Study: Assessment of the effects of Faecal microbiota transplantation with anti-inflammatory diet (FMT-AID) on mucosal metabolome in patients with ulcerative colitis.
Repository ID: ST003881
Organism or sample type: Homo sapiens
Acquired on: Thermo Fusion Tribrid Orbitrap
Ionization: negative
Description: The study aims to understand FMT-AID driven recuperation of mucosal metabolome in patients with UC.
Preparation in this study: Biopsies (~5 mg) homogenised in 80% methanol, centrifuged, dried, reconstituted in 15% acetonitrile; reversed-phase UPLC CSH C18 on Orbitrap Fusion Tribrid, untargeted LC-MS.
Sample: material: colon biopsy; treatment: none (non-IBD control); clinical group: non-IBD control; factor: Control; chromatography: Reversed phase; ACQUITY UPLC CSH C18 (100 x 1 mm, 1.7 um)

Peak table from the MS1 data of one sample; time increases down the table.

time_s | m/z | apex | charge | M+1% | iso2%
537 | 329.191 | 1.8e4 | - | - | -
537 | 302.197 | 1.7e4 | - | - | -
537 | 285.073 | 1.7e4 | - | - | -
537 | 269.140 | 1.5e4 | - | - | -
537 | 640.289 | 1.4e4 | - | - | -
537 | 209.095 | 1.4e4 | - | - | -
537 | 141.092 | 1.3e4 | - | - | -
537 | 603.283 | 1.2e4 | - | - | -
537 | 522.284 | 1.1e4 | - | - | -
537 | 257.059 | 1.1e4 | - | - | -
539 | 159.103 | 8.8e4 | - | - | -
539 | 183.103 | 8.6e4 | - | - | -
539 | 462.299 | 7.2e4 | 1 | 22 | -
539 | 154.990 | 3.8e4 | - | - | -
539 | 500.279 | 2.6e4 | 1 | 28 | -
539 | 174.002 | 2.4e4 | - | - | -
539 | 464.315 | 1.8e4 | - | - | -
539 | 248.129 | 1.4e4 | - | - | -
539 | 266.151 | 1.4e4 | - | - | -
539 | 552.367 | 1.3e4 | - | - | -
539 | 84.990 | 1.3e4 | - | - | -
539 | 243.947 | 1.1e4 | - | - | -
539 | 232.932 | 1.1e4 | - | - | -
539 | 156.987 | 1.1e4 | - | - | -
539 | 184.950 | 9.0e3 | - | - | -
541 | 297.153 | 1.1e5 | 1 | 19 | 8
541 | 166.051 | 4.1e4 | - | - | -
541 | 90.994 | 3.6e4 | - | - | -
541 | 91.013 | 3.5e4 | - | - | -
541 | 340.204 | 3.4e4 | - | - | -
541 | 244.972 | 3.2e4 | - | - | -
541 | 287.150 | 2.3e4 | - | - | -
541 | 607.314 | 2.2e4 | - | - | -
541 | 376.234 | 2.2e4 | - | - | -
541 | 600.324 | 1.2e4 | - | - | -
541 | 341.196 | 1.2e4 | - | - | -
541 | 476.279 | 1.1e4 | - | - | -
541 | 435.252 | 9.0e3 | - | - | -
541 | 209.118 | 8.8e3 | - | - | -
543 | 272.187 | 8.6e4 | - | - | -
543 | 253.108 | 7.4e4 | 1 | 15 | -
543 | 395.183 | 5.4e4 | - | - | -
543 | 353.161 | 4.9e4 | - | - | -
543 | 204.957 | 3.9e4 | - | - | -
543 | 91.006 | 3.1e4 | - | - | -
543 | 450.299 | 2.7e4 | 1 | 24 | -
543 | 209.082 | 2.7e4 | - | - | -
543 | 341.114 | 2.4e4 | - | - | -
543 | 218.972 | 2.2e4 | - | - | -
543 | 513.276 | 2.2e4 | - | - | -
543 | 225.113 | 1.7e4 | - | - | -
543 | 619.289 | 1.7e4 | - | - | -
543 | 241.145 | 1.6e4 | - | - | -
543 | 283.155 | 1.6e4 | - | - | -
543 | 478.294 | 1.4e4 | - | - | -
543 | 509.289 | 1.4e4 | - | - | -
543 | 480.310 | 1.3e4 | - | - | -
543 | 267.088 | 1.3e4 | - | - | -
543 | 597.305 | 1.3e4 | - | - | -
543 | 89.015 | 1.1e4 | - | - | -
543 | 178.957 | 1.1e4 | - | - | -
543 | 365.197 | 9.6e3 | - | - | -
543 | 268.955 | 8.7e3 | - | - | -
544 | 154.974 | 1.0e5 | - | - | -
544 | 367.213 | 6.5e4 | 1 | 22 | -
544 | 230.956 | 6.2e4 | - | - | -
544 | 179.071 | 5.0e4 | - | - | -
544 | 385.223 | 4.5e4 | - | - | -
544 | 327.135 | 3.2e4 | - | - | -
544 | 507.273 | 2.3e4 | - | - | -
544 | 197.020 | 2.2e4 | - | - | -
544 | 221.118 | 1.7e4 | - | - | -
544 | 403.190 | 1.7e4 | - | - | -
544 | 415.226 | 1.6e4 | - | - | -
544 | 162.982 | 1.6e4 | - | - | -
544 | 293.180 | 1.5e4 | - | - | -
544 | 381.228 | 1.4e4 | - | - | -
546 | 325.166 | 4.9e4 | - | - | -
546 | 169.087 | 4.4e4 | - | - | -
546 | 223.134 | 2.5e4 | - | - | -
546 | 417.213 | 1.6e4 | - | - | -
548 | 215.129 | 7.4e4 | 1 | 12 | -
548 | 221.082 | 6.4e4 | - | - | -
548 | 316.213 | 2.4e4 | - | - | -
548 | 235.098 | 1.9e4 | - | - | -
548 | 166.994 | 1.0e4 | - | - | -
548 | 125.035 | 9.6e3 | - | - | -
548 | 255.073 | 9.4e3 | - | - | -
548 | 257.919 | 9.3e3 | - | - | -
550 | 288.937 | 1.6e4 | - | - | -
550 | 126.979 | 1.1e4 | - | - | -
550 | 180.900 | 1.1e4 | - | - | -
552 | 429.213 | 9.3e4 | 1 | 24 | -
552 | 225.150 | 2.6e4 | - | - | -
552 | 291.160 | 2.2e4 | - | - | -
552 | 102.949 | 1.6e4 | - | - | -
552 | 237.113 | 1.3e4 | - | - | -
552 | 89.026 | 1.2e4 | - | - | -
553 | 91.013 | 3.2e4 | - | - | -
555 | 310.164 | 7.3e4 | - | - | -
555 | 249.113 | 3.7e4 | 1 | 17 | -
555 | 315.135 | 2.4e4 | - | - | -
557 | 349.202 | 6.7e4 | 1 | 21 | -
557 | 251.129 | 3.3e4 | 1 | 20 | -
557 | 189.932 | 2.9e4 | - | - | -
557 | 182.075 | 2.3e4 | - | - | -
557 | 319.116 | 1.6e4 | - | - | -
557 | 145.942 | 1.2e4 | - | - | -
559 | 253.145 | 8.8e4 | 1 | 17 | -
559 | 158.978 | 8.4e4 | 1 | 12 | 16
559 | 146.938 | 7.2e4 | - | - | -
559 | 226.966 | 5.2e4 | - | - | -
559 | 194.090 | 4.1e4 | - | - | -
559 | 286.203 | 3.9e4 | - | - | -
559 | 321.132 | 3.3e4 | - | - | -
559 | 437.216 | 1.5e4 | - | - | -
559 | 188.933 | 9.2e3 | - | - | -
560 | 130.087 | 1.0e5 | 1 | 9 | -
560 | 177.092 | 4.0e4 | - | - | -
560 | 112.051 | 2.5e4 | - | - | -
560 | 451.232 | 1.7e4 | - | - | -
560 | 179.108 | 1.1e4 | - | - | -
560 | 237.062 | 9.2e3 | - | - | -
562 | 383.244 | 7.4e4 | 1 | 19 | -
562 | 91.005 | 4.2e4 | - | - | -
562 | 269.140 | 3.5e4 | - | - | -
562 | 397.221 | 2.4e4 | - | - | -
562 | 431.171 | 1.6e4 | - | - | -
562 | 241.106 | 1.2e4 | - | - | -
562 | 409.224 | 9.7e3 | - | - | -
564 | 329.234 | 1.2e5 | 1 | 20 | -
564 | 157.012 | 1.1e5 | - | - | -
564 | 333.207 | 1.1e5 | 1 | 21 | -
564 | 421.221 | 6.8e4 | - | - | -
564 | 173.118 | 4.0e4 | - | - | -
564 | 473.239 | 3.6e4 | - | - | -
564 | 327.218 | 2.9e4 | - | - | -
564 | 209.082 | 2.5e4 | - | - | -
564 | 175.078 | 2.1e4 | - | - | -
564 | 405.205 | 1.7e4 | - | - | -
564 | 297.047 | 1.6e4 | - | - | -
564 | 411.239 | 1.3e4 | - | - | -
564 | 218.972 | 1.2e4 | - | - | -
564 | 225.017 | 1.1e4 | - | - | -
566 | 660.168 | 1.3e5 | 1 | 44 | -
566 | 369.228 | 1.2e5 | 1 | 20 | -
566 | 229.145 | 7.3e4 | - | - | -
566 | 247.170 | 5.3e4 | - | - | -
566 | 383.208 | 4.6e4 | - | - | -
566 | 419.185 | 3.8e4 | - | - | -
566 | 467.240 | 3.0e4 | - | - | -
566 | 457.245 | 2.1e4 | - | - | -
566 | 230.956 | 1.8e4 | - | - | -
566 | 404.265 | 1.8e4 | - | - | -
566 | 175.072 | 1.6e4 | - | - | -
566 | 195.103 | 1.2e4 | - | - | -
566 | 248.078 | 9.9e3 | - | - | -
568 | 267.114 | 5.5e4 | - | - | -
568 | 229.045 | 4.7e4 | - | - | -
568 | 497.251 | 3.8e4 | - | - | -
568 | 267.160 | 3.5e4 | - | - | -
568 | 90.994 | 3.3e4 | - | - | -
568 | 223.134 | 3.2e4 | - | - | -
568 | 267.044 | 1.7e4 | - | - | -
568 | 257.176 | 9.4e3 | - | - | -
569 | 191.108 | 8.5e4 | - | - | -
569 | 430.208 | 8.2e4 | - | - | -
569 | 403.190 | 6.7e4 | - | - | -
569 | 256.192 | 5.2e4 | - | - | -
569 | 451.245 | 2.4e4 | - | - | -
569 | 405.188 | 2.1e4 | - | - | -
569 | 105.062 | 2.1e4 | - | - | -
569 | 492.272 | 1.0e4 | - | - | -
569 | 294.954 | 9.9e3 | - | - | -
571 | 248.961 | 7.0e4 | - | - | -
571 | 492.181 | 6.1e4 | - | - | -
571 | 173.926 | 4.6e4 | - | - | -
571 | 252.088 | 3.8e4 | - | - | -
571 | 426.226 | 3.1e4 | - | - | -
571 | 462.261 | 2.6e4 | - | - | -
571 | 509.299 | 2.4e4 | - | - | -
571 | 700.437 | 1.8e4 | - | - | -
571 | 686.421 | 1.7e4 | - | - | -
571 | 341.161 | 1.1e4 | - | - | -
571 | 504.309 | 1.1e4 | - | - | -
571 | 199.134 | 1.0e4 | - | - | -
573 | 311.186 | 6.5e4 | - | - | -
573 | 331.192 | 4.9e4 | - | - | -
573 | 323.187 | 3.9e4 | - | - | -
573 | 211.134 | 3.5e4 | - | - | -
573 | 315.181 | 3.5e4 | - | - | -
573 | 311.150 | 2.0e4 | - | - | -
573 | 504.202 | 1.9e4 | - | - | -
573 | 239.060 | 1.3e4 | - | - | -
573 | 266.036 | 1.3e4 | - | - | -
573 | 287.612 | 1.3e4 | - | - | -
573 | 365.197 | 9.6e3 | - | - | -
575 | 221.155 | 9.4e4 | - | - | -
575 | 227.129 | 8.7e4 | - | - | -
575 | 377.158 | 8.1e4 | - | - | -
